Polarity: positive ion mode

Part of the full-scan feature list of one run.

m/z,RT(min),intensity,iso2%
670.576,17.54,5.0e1,-
525.475,17.54,3.9e1,-
655.552,17.54,3.4e1,-
699.601,17.54,2.8e1,-
421.308,17.54,2.1e1,-
497.452,17.54,2.1e1,-
627.642,17.54,1.6e1,-
633.567,17.55,5.5e1,-
647.570,17.55,5.5e1,-
614.512,17.55,5.3e1,-
534.464,17.55,4.5e1,-
712.621,17.55,3.5e1,-
496.446,17.55,3.4e1,-
514.508,17.55,2.4e1,-
719.669,17.55,2.1e1,-
773.719,17.55,1.8e1,-
664.611,17.55,8.2e1,-
579.517,17.55,6.4e1,-
540.510,17.55,6.1e1,-
658.572,17.55,6.1e1,-
621.568,17.55,5.6e1,-
645.559,17.55,5.0e1,-
182.189,17.55,4.5e1,-
498.467,17.55,3.6e1,-
486.227,17.55,3.5e1,-
533.440,17.55,2.3e1,-
635.585,17.56,5.2e1,-
551.486,17.56,4.7e1,-
495.433,17.56,2.0e1,-
616.530,17.57,6.7e1,-
688.616,17.57,6.3e1,-
536.481,17.57,5.1e1,-
522.461,17.57,4.7e1,-
642.532,17.57,4.6e1,-
102.130,17.57,4.5e1,-
537.485,17.57,3.8e1,-
482.439,17.57,1.9e1,-
960.507,17.57,1.8e1,-
217.097,17.57,1.7e1,-
678.632,17.58,8.0e1,-
577.506,17.58,4.7e1,-
586.490,17.58,3.5e1,-
703.629,17.58,3.1e1,-
215.119,17.58,3.1e1,-
544.452,17.58,2.2e1,-
782.130,17.59,7.9e1,-
783.121,17.59,5.4e1,-
666.621,17.59,5.3e1,-
643.546,17.59,3.5e1,-
427.284,17.59,2.5e1,-
661.586,17.60,5.3e1,-
538.502,17.60,5.3e1,-
105.960,17.60,4.8e1,-
599.480,17.60,3.9e1,-
473.204,17.60,2.8e1,-
514.497,17.60,1.9e1,-
740.633,17.60,1.7e1,-
103.962,17.61,8.1e1,-
441.275,17.61,4.3e1,-
413.253,17.61,3.6e1,-
598.585,17.61,2.9e1,-
462.829,17.61,2.0e1,-
273.155,17.61,5.2e1,-
186.146,17.61,4.3e1,-
530.798,17.61,3.0e1,-
304.960,17.61,2.6e1,-
471.305,17.61,2.0e1,-
601.491,17.62,4.4e1,-
197.977,17.62,2.4e1,-
1223.620,17.62,1.9e1,-
902.642,17.62,1.7e1,-
821.469,17.63,7.6e1,-
469.893,17.63,7.3e1,-
650.614,17.63,6.5e1,-
486.237,17.63,3.4e1,-
229.136,17.63,2.8e1,-
742.645,17.63,2.6e1,-
496.456,17.63,2.2e1,-
945.746,17.64,4.1e1,-
657.545,17.64,3.7e1,-
510.468,17.64,2.8e1,-
547.472,17.64,2.7e1,-
909.729,17.64,2.7e1,-
506.440,17.64,2.5e1,-
690.622,17.65,6.7e1,-
562.498,17.65,5.9e1,-
870.700,17.65,4.8e1,-
597.571,17.65,2.5e1,-
703.818,17.65,2.3e1,-
839.780,17.65,2.3e1,-
492.421,17.65,1.4e1,-
938.691,17.66,6.0e1,-
802.733,17.66,5.8e1,-
642.541,17.66,4.2e1,-
1246.646,17.66,3.9e1,-
1217.669,17.66,3.0e1,-
669.570,17.66,2.9e1,-
294.933,17.66,1.9e1,-
741.824,17.66,5.8e1,-
673.843,17.66,5.7e1,-
708.630,17.66,4.6e1,-
1221.647,17.66,3.3e1,-
1021.570,17.67,5.6e1,-
538.491,17.67,5.0e1,-
102.097,17.67,2.3e1,-
588.498,17.68,5.4e1,-
688.604,17.68,5.1e1,-
1278.602,17.68,3.6e1,-
687.593,17.68,3.4e1,-
1210.616,17.68,3.2e1,-
1045.685,17.68,2.5e1,-
959.493,17.68,2.0e1,-
1042.708,17.69,8.4e1,-
469.898,17.69,7.3e1,-
734.731,17.69,6.4e1,-
562.486,17.69,6.3e1,-
682.603,17.69,4.7e1,-
561.467,17.69,3.1e1,-
689.623,17.69,2.9e1,-
717.629,17.69,2.5e1,-
1353.624,17.69,2.0e1,-
870.709,17.70,5.8e1,-
877.777,17.70,5.5e1,-
663.584,17.70,4.5e1,-
1013.728,17.70,4.2e1,-
577.504,17.70,3.9e1,-
1382.613,17.70,3.7e1,-
512.479,17.70,2.8e1,-
1278.576,17.70,2.4e1,-
1058.678,17.70,2.4e1,-
622.572,17.71,8.4e1,-
662.596,17.71,7.5e1,-
582.550,17.71,7.3e1,-
809.797,17.71,6.2e1,-
672.600,17.71,4.9e1,-
668.581,17.71,4.8e1,-
609.412,17.71,4.5e1,-
524.480,17.71,4.3e1,-
273.157,17.71,4.2e1,-
637.602,17.71,3.7e1,-
625.600,17.71,2.7e1,-
1450.556,17.71,2.4e1,-
529.410,17.71,1.5e1,-
604.526,17.72,7.7e1,-
1110.691,17.72,6.9e1,-
616.533,17.72,6.4e1,-
678.612,17.72,6.0e1,-
1074.653,17.72,5.0e1,-
538.488,17.72,4.9e1,-
593.540,17.72,4.8e1,-
1081.718,17.72,4.4e1,-
1314.610,17.72,3.5e1,-
530.807,17.72,2.4e1,-
738.611,17.72,1.9e1,-
462.828,17.72,1.6e1,-
580.535,17.72,7.3e1,-
610.572,17.72,7.3e1,-
673.835,17.72,5.7e1,-
609.565,17.72,5.3e1,-
537.878,17.72,5.1e1,-
609.424,17.72,4.6e1,-
589.499,17.72,4.5e1,-
401.916,17.72,4.5e1,-
716.626,17.72,4.0e1,-
534.465,17.72,3.6e1,-
242.917,17.72,2.2e1,-
1113.666,17.72,2.1e1,-
507.434,17.72,1.8e1,-
564.513,17.73,6.7e1,-
526.495,17.73,5.4e1,-
553.505,17.73,3.4e1,-
650.801,17.73,1.5e1,-
648.591,17.74,8.2e1,-
554.525,17.74,5.9e1,-
644.560,17.74,5.8e1,-
605.853,17.74,5.4e1,-
574.493,17.74,5.4e1,-
553.517,17.74,4.0e1,-
539.498,17.74,3.4e1,-
506.430,17.74,2.3e1,-
494.446,17.74,2.0e1,-
1158.647,17.74,1.6e1,-
704.630,17.75,6.0e1,-
588.496,17.75,5.7e1,-
665.615,17.75,4.2e1,-
669.570,17.75,2.7e1,-
197.973,17.75,2.1e1,-
750.717,17.75,2.1e1,-
593.527,17.76,7.0e1,-
619.543,17.76,5.5e1,-
603.505,17.76,5.3e1,-
548.476,17.76,4.5e1,-
601.497,17.76,4.1e1,-
629.533,17.76,4.1e1,-
611.584,17.76,4.0e1,-
545.451,17.76,2.2e1,-
480.414,17.76,2.0e1,-
584.465,17.76,1.7e1,-
566.524,17.77,8.5e1,-
660.584,17.77,7.5e1,-
590.521,17.77,7.3e1,-
565.502,17.77,5.4e1,-
679.605,17.77,5.4e1,-
672.590,17.77,5.3e1,-
537.869,17.77,4.8e1,-
577.506,17.77,4.6e1,-
532.443,17.77,2.7e1,-
664.619,17.77,7.6e1,-
635.567,17.77,5.3e1,-
645.558,17.77,4.3e1,-
563.494,17.77,4.0e1,-
701.618,17.77,2.8e1,-
839.761,17.77,2.3e1,-
636.591,17.78,8.5e1,-
540.512,17.78,5.3e1,-
621.563,17.78,5.2e1,-
129.991,17.78,4.1e1,-
486.230,17.78,3.5e1,-
715.629,17.78,2.7e1,-
615.509,17.79,4.7e1,-
559.454,17.79,3.0e1,-
598.484,17.79,2.7e1,-
326.864,17.79,2.1e1,-
304.964,17.79,1.8e1,-
105.962,17.81,5.9e1,-
100.016,17.82,5.2e1,-
310.874,17.82,5.0e1,-
435.231,17.82,3.6e1,-
959.479,17.82,2.4e1,-
144.986,17.83,8.6e1,-
138.980,17.83,6.2e1,-
102.511,17.83,5.7e1,-
485.249,17.83,4.9e1,-
313.892,17.83,4.5e1,-
137.967,17.83,3.9e1,-
451.216,17.83,3.8e1,-
195.991,17.83,2.8e1,-
178.991,17.83,2.7e1,-
158.003,17.84,6.3e1,-
165.986,17.84,6.0e1,-
125.966,17.84,4.1e1,-
130.012,17.84,3.8e1,-
163.991,17.85,2.2e1,-
108.967,17.85,2.2e1,-
126.969,17.86,3.6e1,-
239.886,17.87,8.2e1,-
339.803,17.87,1.8e1,-
396.721,17.88,6.5e1,-
342.794,17.88,3.1e1,-
314.804,17.88,2.9e1,-
111.522,17.88,1.8e1,-
402.736,17.88,1.5e1,-
313.802,17.88,8.1e1,-
353.814,17.88,7.4e1,-
253.896,17.88,6.8e1,-
425.739,17.88,4.6e1,-
312.799,17.88,3.7e1,-
212.879,17.88,2.4e1,-
254.909,17.89,7.3e1,-
133.931,17.89,2.8e1,-
520.679,17.89,2.3e1,-
166.979,17.89,2.2e1,-
239.883,17.90,6.2e1,-
214.886,17.91,1.7e1,-
138.968,17.91,1.6e1,-
217.850,17.93,1.4e1,-
156.967,17.94,4.9e1,-
149.957,17.94,4.6e1,-
145.936,17.94,4.3e1,-
299.888,17.94,3.7e1,-
143.965,17.94,3.6e1,-
262.855,17.94,3.4e1,-
110.525,17.94,3.0e1,-
130.013,17.94,2.6e1,-
117.940,17.94,2.4e1,-
109.026,17.94,1.5e1,-
169.978,17.95,6.5e1,-
275.883,17.95,4.6e1,-
102.017,17.95,2.1e1,-
138.998,17.95,2.0e1,-
176.972,17.95,1.5e1,-
147.969,17.96,6.2e1,-
246.859,17.96,5.9e1,-
112.963,17.97,5.7e1,-
408.760,17.97,4.2e1,-
155.985,17.97,2.8e1,-
144.982,17.97,2.7e1,-
146.978,17.97,2.5e1,-
114.971,17.99,7.4e1,-
171.992,17.99,6.2e1,-
127.456,17.99,1.4e1,-
138.987,17.99,2.0e1,-
134.477,17.99,1.6e1,-
420.775,17.99,1.5e1,-
125.474,18.00,1.8e1,-
172.960,18.00,1.5e1,-
112.965,18.01,5.0e1,-
133.973,18.01,2.5e1,-
386.810,18.01,1.4e1,-
305.859,18.02,3.7e1,-
185.959,18.02,3.4e1,-
127.460,18.02,1.8e1,-
193.919,18.03,7.7e1,-
102.021,18.03,2.3e1,-
185.916,18.03,2.0e1,-
126.964,18.03,1.9e1,-
412.730,18.03,1.4e1,-
301.876,18.04,1.9e1,-
249.379,18.04,1.8e1,-
234.942,18.05,7.9e1,-
334.858,18.05,5.8e1,-
338.829,18.05,3.5e1,-
451.759,18.05,1.8e1,-
132.976,18.05,1.4e1,-
159.969,18.06,6.4e1,-
126.970,18.06,2.6e1,-
386.815,18.07,1.7e1,-
256.878,18.08,2.2e1,-
414.723,18.09,4.3e1,-
412.737,18.09,1.7e1,-
165.448,18.10,4.9e1,-
156.973,18.12,1.9e1,-
185.964,18.12,1.6e1,-
111.975,18.13,7.5e1,-
293.836,18.13,3.8e1,-
244.859,18.13,2.4e1,-
223.902,18.13,1.5e1,-
334.856,18.14,4.8e1,-
110.524,18.14,1.6e1,-
287.882,18.15,7.1e1,-
117.941,18.15,2.5e1,-
100.510,18.15,1.6e1,-
363.776,18.16,3.3e1,-
126.962,18.16,1.9e1,-
143.960,18.16,3.7e1,-
145.931,18.16,3.3e1,-
140.961,18.16,1.5e1,-
193.917,18.17,5.8e1,-
149.954,18.17,1.5e1,-
139.965,18.19,8.2e1,-
259.875,18.19,3.3e1,-
126.970,18.19,1.4e1,-
142.964,18.20,6.9e1,-
293.835,18.21,3.6e1,-
408.768,18.21,3.3e1,-
303.868,18.21,2.8e1,-
276.890,18.21,2.2e1,-
193.921,18.22,5.6e1,-
303.878,18.22,3.1e1,-
304.874,18.23,1.9e1,-
338.832,18.24,3.1e1,-
140.963,18.26,1.6e1,-
131.973,18.26,1.4e1,-
139.967,18.27,7.0e1,-
453.768,18.27,1.7e1,-
334.853,18.27,2.3e1,-
303.873,18.28,1.7e1,-
275.878,18.30,1.6e1,-
111.024,18.32,2.5e1,-
145.934,18.32,3.4e1,-
115.971,18.33,2.5e1,-
338.825,18.36,2.2e1,-
135.948,18.38,1.6e1,-
234.937,18.38,2.1e1,-
186.952,18.40,3.7e1,-
156.965,18.40,1.5e1,-
158.000,18.43,2.2e1,-
246.857,18.44,4.5e1,-
186.957,18.45,4.3e1,-
287.874,18.47,1.9e1,-
408.759,18.49,1.8e1,-
338.834,18.50,2.2e1,-
111.978,18.54,2.0e1,-
139.968,18.54,4.6e1,-
107.959,18.54,1.8e1,-
100.940,18.55,2.0e1,-
258.875,18.57,5.7e1,-
182.979,18.57,2.8e1,-
114.969,18.59,2.0e1,-
235.865,18.61,1.6e1,-
408.774,18.61,1.6e1,-
135.950,18.65,2.7e1,-
142.965,18.65,4.2e1,-
258.881,18.65,3.4e1,-
146.944,18.67,2.5e1,-
145.928,18.69,3.2e1,-
157.999,18.69,1.5e1,-
159.969,18.70,2.1e1,-
143.963,18.74,5.1e1,-
142.962,18.74,3.1e1,-
186.958,18.75,3.7e1,-
107.954,18.76,2.2e1,-
118.947,18.77,7.8e1,-
100.938,18.78,2.2e1,-
135.952,18.79,3.1e1,-
258.876,18.80,3.4e1,-
263.851,18.81,2.1e1,-
107.956,18.81,2.2e1,-
130.970,18.82,5.1e1,-
135.948,18.89,3.4e1,-
